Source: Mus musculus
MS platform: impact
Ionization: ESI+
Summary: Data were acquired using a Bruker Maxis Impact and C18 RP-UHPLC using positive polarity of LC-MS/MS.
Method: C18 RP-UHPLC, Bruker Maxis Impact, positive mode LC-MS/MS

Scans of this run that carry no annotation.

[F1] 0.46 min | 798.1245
- ++++ (> 60 %): 160.0753
- ++ (5–25 %): 622.0250, 177.1015, 161.0746
- + (≤ 5 %): 623.0306, 178.1031

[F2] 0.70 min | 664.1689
- ++++ (> 60 %): 622.0301, 566.1949, 437.1521
- +++ (25–60 %): 567.1970
- ++ (5–25 %): 664.1766, 623.0276, 568.1813, 548.1860, 536.1295, 535.1268, 491.1598, 438.1598, 357.0883, 306.0768, 293.0956, 261.1248, 259.1115, 231.0439, 184.0950, 177.0308
- + (≤ 5 %): 335.0839

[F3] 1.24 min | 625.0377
- ++++ (> 60 %): 622.0291
- ++ (5–25 %): 623.0319, 540.0060
- + (≤ 5 %): 558.0163, 477.9901, 475.9933, 455.9886, 393.9697

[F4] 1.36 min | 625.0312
- ++++ (> 60 %): 622.0289
- ++ (5–25 %): 623.0319, 540.0059
- + (≤ 5 %): 558.0165, 477.9890, 475.9944, 455.9872, 393.9696

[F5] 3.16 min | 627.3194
- ++++ (> 60 %): 624.0328
- ++ (5–25 %): 625.0336, 622.0219, 560.0249, 542.0097, 479.9891, 430.2346, 155.0822
- + (≤ 5 %): 623.0326, 541.0095, 393.9785, 284.1258, 226.1543, 127.0868

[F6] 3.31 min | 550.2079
- ++++ (> 60 %): 276.0711, 220.0084
- ++ (5–25 %): 476.1581, 475.1746, 422.1390, 330.0794, 302.0877, 282.1323, 278.0635, 277.0725, 246.1127, 244.0996, 233.0600, 231.0400, 229.0900, 177.0357, 133.0883

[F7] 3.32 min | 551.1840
- ++++ (> 60 %): 276.0713, 220.0085
- ++ (5–25 %): 422.1416, 385.1214, 330.0831, 302.0904, 278.0710, 277.0746, 244.1001, 231.0441, 221.0094, 177.0319
- + (≤ 5 %): 476.1487, 423.1453, 329.0992, 319.1142, 222.0026, 185.0367, 145.0616, 130.0526

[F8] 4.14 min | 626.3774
- ++++ (> 60 %): 623.0312
- +++ (25–60 %): 624.0342
- ++ (5–25 %): 541.0102
- + (≤ 5 %): 622.0262, 559.0201, 542.0096, 540.0082, 478.9911, 476.9951

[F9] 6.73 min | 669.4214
- ++++ (> 60 %): 669.4179
- + (≤ 5 %): 622.0227

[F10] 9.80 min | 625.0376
- ++++ (> 60 %): 622.0289
- ++ (5–25 %): 623.0319, 540.0060
- + (≤ 5 %): 558.0162, 477.9889, 475.9928, 455.9872, 393.9708
